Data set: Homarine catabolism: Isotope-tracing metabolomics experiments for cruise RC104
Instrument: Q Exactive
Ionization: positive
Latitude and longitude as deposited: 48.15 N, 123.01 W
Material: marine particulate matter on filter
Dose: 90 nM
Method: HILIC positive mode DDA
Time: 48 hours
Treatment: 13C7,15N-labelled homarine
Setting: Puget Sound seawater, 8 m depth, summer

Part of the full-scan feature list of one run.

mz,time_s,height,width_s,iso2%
221.0231,1150,3.6e4,408,-
168.0501,1150,8.7e3,123,-
406.9166,1151,8.5e3,21,-
123.3941,1151,8.3e3,10,-
497.9178,1151,8.2e3,41,-
181.9941,1151,7.9e3,30,-
83.0381,1153,1.1e4,14,-
115.0601,1153,7.6e3,25,-
122.6881,1154,1.0e4,133,-
165.0638,1156,3.4e4,27,-
327.9434,1157,9.5e3,17,-
161.0500,1157,7.6e3,77,-
303.9586,1158,1.1e4,230,-
229.1989,1160,8.2e3,27,-
101.0794,1160,7.8e3,20,-
178.1225,1160,7.6e3,107,-
236.1077,1161,1.5e4,18,-
123.3941,1161,1.0e4,25,-
229.0719,1161,8.5e3,63,-
273.9393,1161,8.1e3,42,-
142.0478,1163,1.2e4,35,-
242.9955,1163,9.7e3,79,-
128.9535,1164,2.1e4,363,-
90.0554,1164,9.7e3,38,-
167.0430,1164,8.5e3,48,-
167.0613,1164,8.1e3,46,-
352.2589,1164,7.9e3,35,-
117.0660,1165,8.8e3,32,-
165.0638,1167,3.7e4,22,-
71.0691,1167,1.3e4,127,-
147.0076,1167,7.9e3,34,-
180.0728,1168,9.6e3,27,-
158.1538,1168,8.8e3,60,-
184.0747,1170,1.1e4,35,-
202.9214,1170,8.2e3,108,-
255.0972,1171,1.1e4,71,-
135.1015,1171,1.0e4,179,-
136.9497,1171,9.9e3,263,-
101.0280,1171,8.9e3,34,-
199.1885,1172,7.6e3,30,-
176.1221,1174,4.3e4,45,-
115.0588,1174,1.5e4,28,-
157.1446,1174,8.8e3,39,-
173.1031,1174,8.2e3,31,-
129.1135,1175,2.1e4,37,-
219.1086,1175,1.6e4,42,-
254.9653,1175,1.2e4,135,-
197.0167,1175,7.9e3,22,-
130.0975,1176,4.6e4,47,-
397.9705,1176,9.9e3,86,-
389.9050,1176,8.5e3,24,-
158.0923,1176,8.3e3,34,-
301.9516,1176,7.8e3,14,-
497.9178,1176,7.6e3,18,-
127.0978,1178,5.7e4,44,-
125.0196,1178,2.4e4,181,-
176.1158,1178,1.9e4,38,-
199.1691,1178,9.7e3,39,-
140.0167,1178,9.4e3,46,-
193.1334,1178,8.4e3,35,-
119.0358,1178,8.3e3,34,-
142.0479,1179,1.4e4,14,-
203.9555,1179,1.2e4,126,-
362.9268,1179,9.8e3,29,-
234.1332,1179,8.4e3,8,-
238.1146,1181,1.6e4,32,-
156.9825,1182,2.3e4,37,-
201.1344,1182,2.0e4,39,-
112.0871,1184,1.7e4,49,-
542.9394,1184,8.5e3,43,-
260.9970,1184,8.4e3,108,-
198.0090,1185,3.5e4,38,-
224.0364,1185,8.5e3,49,-
138.1024,1185,7.7e3,17,-
165.0638,1186,3.3e4,9,-
219.9891,1186,2.4e4,311,-
304.9365,1186,1.9e4,327,-
184.0748,1186,9.1e3,24,-
91.0295,1188,1.7e4,52,-
269.9736,1189,9.8e3,93,-
178.9625,1189,8.0e3,38,-
125.0469,1189,7.9e3,57,-
100.0508,1191,8.9e3,114,-
109.0762,1191,8.9e3,28,-
183.0324,1192,8.1e3,18,-
439.9935,1193,7.7e3,43,-
165.0637,1195,3.7e4,10,-
91.5428,1195,1.0e4,11,-
317.0777,1195,8.2e3,17,-
142.1225,1195,7.7e3,26,-
88.0887,1195,7.7e3,11,-
201.0298,1196,1.4e4,11,-
468.9045,1196,9.4e3,17,-
122.9698,1196,8.5e3,56,-
253.9520,1196,8.3e3,29,-
123.3941,1198,8.1e3,21,-
663.8605,1198,7.8e3,10,-
384.4024,1200,8.9e3,85,-
375.1155,1202,8.4e3,55,-
150.0265,1202,8.0e3,17,-
158.0147,1204,4.0e4,155,-
166.0719,1204,2.3e4,8,-
558.9169,1204,8.4e3,69,-
195.0876,1206,8.9e3,22,-
73.0784,1206,7.7e3,25,-
198.0089,1207,3.4e4,21,-
172.1522,1207,1.4e4,32,-
223.0206,1207,1.2e4,64,-
221.9865,1207,7.8e3,46,-
89.0601,1207,7.6e3,46,-
261.9457,1209,1.6e4,163,-
118.1227,1209,8.3e3,22,-
121.9731,1209,8.0e3,36,-
145.0275,1209,7.9e3,25,-
438.9972,1209,7.6e3,17,-
259.0202,1210,7.9e3,15,-
137.9801,1211,1.5e4,26,-
396.0926,1213,2.1e4,22,-
122.6879,1213,9.1e3,42,-
73.0769,1213,8.8e3,50,-
90.0554,1213,7.8e3,20,-
327.9432,1214,9.7e3,180,-
392.2869,1214,9.1e3,152,-
178.1224,1214,8.8e3,46,-
91.0295,1217,1.6e4,32,-
188.9232,1217,1.0e4,150,-
103.0869,1217,7.5e3,11,-
180.0727,1218,1.1e4,27,-
406.9166,1218,9.6e3,60,-
260.9969,1218,8.6e3,18,-
117.0660,1218,8.2e3,48,-
119.0397,1220,4.2e4,144,-
102.0133,1220,7.7e3,31,-
240.0217,1223,2.6e4,221,-
468.9044,1223,1.0e4,8,-
91.5427,1223,8.3e3,14,-
237.0006,1224,1.7e4,267,-
88.0889,1224,9.8e3,14,-
398.9669,1224,9.8e3,160,-
274.2735,1224,7.5e3,17,-
186.9438,1225,1.9e4,160,-
185.0258,1225,1.0e4,287,-
274.9974,1225,8.9e3,6,-
123.0655,1225,8.1e3,215,-
141.0049,1227,1.1e4,58,-
142.0034,1227,9.1e3,50,-
153.0505,1227,8.8e3,264,-
109.1014,1227,8.6e3,11,-
279.1587,1230,1.4e4,51,-
119.0357,1230,1.0e4,52,-
319.1139,1230,9.3e3,86,-
115.0589,1231,1.4e4,23,-
201.0011,1231,9.9e3,231,-
498.9142,1231,7.6e3,32,-
242.9954,1234,9.3e3,70,-
198.0089,1237,3.4e4,44,-
73.5323,1237,3.0e4,226,-
197.0167,1237,8.6e3,47,-
272.1424,1237,7.8e3,11,-
194.0844,1238,5.6e4,114,-
127.0727,1238,2.6e4,477,-
183.0348,1238,1.0e4,22,-
88.0886,1238,7.6e3,14,-
91.0294,1239,1.5e4,15,-
179.0537,1239,9.7e3,78,-
253.9519,1239,7.6e3,23,-
224.0364,1239,7.6e3,115,-
300.9650,1240,1.1e4,26,-
523.8950,1240,1.1e4,53,-
497.9178,1240,1.1e4,22,-
109.0762,1240,7.6e3,37,-
122.6882,1242,9.5e3,7,-
259.0202,1242,7.8e3,69,-
73.0402,1242,7.7e3,57,-
254.9985,1243,1.1e4,12,-
142.0477,1246,9.7e3,7,-
81.5210,1249,1.2e4,27,-
180.0727,1249,8.2e3,8,-
165.0302,1249,8.1e3,29,-
260.9117,1250,8.6e3,58,-
495.8825,1250,8.0e3,54,-
224.9871,1252,8.7e3,181,-
195.9741,1253,6.0e4,36,-
106.0378,1253,9.6e3,15,-
151.1309,1253,8.5e3,67,-
126.0348,1253,8.0e3,15,-
88.0886,1255,9.0e3,11,-
542.9394,1255,8.7e3,66,-
240.9853,1255,7.6e3,11,-
202.9213,1256,8.4e3,33,-
119.0396,1257,4.2e4,22,-
198.0090,1257,3.4e4,19,-
165.0637,1257,3.4e4,19,-
498.9140,1257,9.4e3,10,-
213.2814,1257,8.3e3,21,-
273.9392,1257,8.1e3,23,-
112.0871,1257,7.7e3,26,-
229.1988,1257,7.6e3,93,-
225.9838,1259,9.3e3,53,-
121.9731,1259,8.7e3,73,-
73.0775,1259,8.0e3,40,-
418.9513,1260,9.3e3,123,-
88.0888,1260,8.3e3,18,-
178.1224,1260,7.6e3,40,-
273.2532,1261,1.7e4,337,-
158.1538,1261,8.2e3,119,-
156.0766,1262,1.9e4,56,-
142.0478,1262,1.2e4,8,-
161.0959,1264,1.7e4,107,-
175.0535,1264,7.8e3,16,-
97.0845,1265,1.2e4,162,-
122.9697,1265,1.1e4,9,-
128.0706,1265,8.2e3,42,-
186.0164,1267,8.1e3,20,-
313.1428,1268,1.1e4,108,-
73.0784,1268,8.1e3,15,-
495.8829,1268,8.1e3,19,-
240.0217,1269,2.9e4,78,-
180.0726,1269,9.6e3,15,-
83.0176,1271,8.2e3,19,-
226.0528,1272,8.2e3,97,-
112.0507,1273,1.1e4,36,-
311.9549,1273,7.8e3,18,-
234.1850,1275,9.8e3,128,-
165.0637,1276,4.0e4,14,-
213.0982,1276,2.7e4,217,-
91.0295,1276,1.4e4,106,-
186.0357,1276,1.1e4,96,-
87.0558,1276,7.8e3,27,-
150.0265,1278,9.0e3,31,-
89.0601,1278,8.7e3,107,-
167.0612,1278,7.6e3,19,-
91.5428,1279,9.9e3,52,-
256.2630,1279,9.4e3,109,-
244.9342,1281,9.1e3,117,-
145.0275,1281,8.2e3,49,-
73.0781,1281,7.7e3,12,-
168.0501,1282,8.4e3,66,-
260.9969,1282,8.1e3,48,-
180.9973,1282,7.7e3,11,-
198.0090,1283,3.7e4,40,-
226.1587,1283,8.2e3,16,-
98.9887,1285,8.4e3,32,-
200.0340,1285,8.3e3,52,-
115.0596,1286,9.9e3,38,-
195.9741,1287,5.6e4,8,-
100.0508,1289,8.5e3,49,-
237.9870,1290,5.8e4,419,-
147.0076,1290,8.6e3,62,-
273.9394,1291,7.9e3,8,-
161.9986,1291,7.8e3,63,-
245.9683,1291,7.6e3,12,-
214.0688,1293,1.5e4,16,-
345.9153,1293,1.1e4,148,-
495.8824,1293,8.1e3,16,-
139.0072,1293,8.1e3,16,-
315.0035,1293,7.8e3,12,-
195.9742,1294,5.8e4,7,-
145.1082,1294,1.8e4,233,-
214.9019,1294,8.3e3,40,-
72.0852,1294,8.0e3,62,-
346.9493,1295,1.4e4,104,-
125.1073,1295,1.0e4,129,-
181.1625,1295,8.6e3,18,-
124.0967,1297,8.1e3,31,-
77.0392,1298,1.4e4,58,-
180.0727,1298,1.1e4,59,-
161.1071,1298,8.2e3,41,-
199.1691,1300,1.1e4,40,-
164.0801,1300,1.1e4,14,-
406.9166,1300,8.9e3,65,-
142.0036,1300,8.8e3,41,-
202.9213,1300,8.1e3,40,-
74.1010,1301,9.8e3,84,-
663.8603,1301,7.6e3,40,-
165.0637,1302,3.7e4,7,-
253.9645,1304,3.9e4,406,-
542.9396,1304,9.4e3,12,-
242.9955,1304,8.7e3,8,-
195.9741,1305,6.6e4,78,-
142.0478,1305,1.4e4,62,-
172.1159,1305,1.1e4,93,-
213.2813,1305,9.1e3,40,-
439.9938,1305,8.1e3,20,-
150.0266,1306,8.9e3,36,-
83.0392,1306,8.3e3,9,-
375.1155,1306,8.0e3,36,-
397.9704,1308,1.1e4,32,-
101.0793,1308,8.6e3,16,-
180.9973,1308,8.2e3,25,-
194.0844,1309,5.9e4,179,-
156.9825,1309,2.4e4,55,-
497.9178,1309,1.1e4,79,-
109.0762,1309,7.9e3,23,-
186.1850,1311,1.1e4,47,-
187.1262,1311,1.0e4,63,-
234.1849,1311,7.8e3,61,-
177.0544,1312,1.8e4,291,-
84.0118,1313,5.1e4,211,-
230.0842,1313,1.2e4,53,-
142.0035,1313,9.7e3,12,-
254.9985,1313,8.1e3,37,-
117.1023,1315,8.6e3,82,-
242.9955,1315,8.6e3,11,-
289.9579,1316,9.0e3,208,-
123.0315,1319,2.6e4,79,-
164.0531,1319,1.2e4,40,-
111.5409,1319,1.0e4,55,-
74.0929,1319,1.0e4,58,-
139.0073,1319,1.0e4,14,-
72.0774,1319,8.6e3,68,-
167.0430,1320,1.0e4,56,-
73.0778,1320,8.8e3,7,-
161.9986,1320,7.9e3,25,-
141.0219,1320,7.7e3,12,-
119.0397,1322,4.9e4,60,-
242.0193,1322,9.8e3,96,-
223.0962,1323,2.0e4,183,-
226.1798,1323,9.9e3,121,-
121.9731,1323,7.7e3,25,-
123.0490,1324,2.9e4,26,-
255.9620,1324,1.4e4,205,-
434.9290,1324,1.2e4,14,-
468.9044,1324,9.7e3,27,-
109.0762,1324,9.7e3,14,-
165.0638,1326,3.8e4,21,-
193.1333,1326,8.1e3,30,-
197.0166,1327,8.4e3,12,-
112.0871,1327,7.8e3,8,-
542.9398,1327,7.8e3,22,-
238.9505,1329,9.9e3,18,-
139.0281,1331,9.2e3,14,-
151.1309,1333,8.6e3,25,-
195.0876,1333,7.7e3,14,-
520.3544,1334,1.1e4,25,-
125.0468,1334,8.6e3,8,-
103.5512,1334,8.0e3,15,-
229.1987,1334,7.6e3,8,-
198.0089,1335,3.0e4,22,-
268.9768,1335,1.1e4,67,-
226.0528,1335,9.6e3,29,-
269.9735,1335,8.7e3,66,-
122.9697,1335,8.4e3,59,-
167.0612,1335,8.0e3,19,-
303.9585,1337,1.2e4,67,-
319.1144,1337,9.4e3,59,-
95.0188,1338,1.0e4,77,-
243.2064,1338,8.7e3,29,-
340.2670,1339,2.1e4,459,-
214.0694,1339,1.8e4,16,-
164.0533,1339,1.0e4,19,-
139.0073,1339,8.6e3,11,-
240.9853,1339,8.5e3,48,-
123.0151,1339,8.4e3,330,-
202.9212,1339,8.1e3,51,-
436.3416,1339,7.5e3,26,-
165.0638,1341,3.6e4,16,-
142.0478,1341,1.3e4,20,-
311.9657,1341,1.3e4,148,-
244.9342,1341,9.9e3,19,-
88.0891,1341,9.5e3,47,-
74.0929,1342,8.1e3,15,-
214.1098,1344,1.4e4,7,-
339.3444,1344,8.5e3,12,-
418.9512,1344,7.9e3,40,-
343.2949,1344,7.9e3,16,-
187.1261,1344,7.7e3,33,-
122.6879,1345,1.0e4,26,-
197.0166,1345,1.0e4,46,-
123.3941,1345,1.0e4,18,-
214.9021,1345,8.4e3,24,-
213.2811,1345,7.7e3,26,-
73.0779,1349,8.5e3,26,-
123.0654,1350,8.1e3,63,-
198.0090,1352,3.3e4,20,-
165.0638,1352,3.3e4,23,-
161.1071,1352,7.8e3,41,-
229.1987,1353,8.7e3,19,-
89.0601,1353,8.2e3,16,-
123.0489,1354,2.8e4,15,-
202.9968,1354,7.7e3,12,-
142.1225,1354,7.7e3,44,-
222.9522,1356,1.2e4,136,-
112.0997,1356,1.1e4,412,-
137.0558,1356,8.6e3,19,-
178.9625,1356,8.2e3,38,-
232.1127,1356,8.2e3,56,-
199.9958,1357,1.2e4,93,-
158.1538,1357,8.3e3,30,-
142.0476,1359,1.4e4,14,-
144.0428,1360,1.1e4,29,-
362.9268,1360,8.4e3,26,-
156.9836,1366,1.8e4,8,-
166.0731,1366,9.9e3,27,-
115.5572,1366,9.5e3,30,-
234.1333,1366,8.1e3,42,-
392.2869,1367,9.7e3,53,-
418.9510,1367,8.1e3,12,-
181.9941,1368,8.2e3,49,-
252.1436,1368,8.0e3,27,-
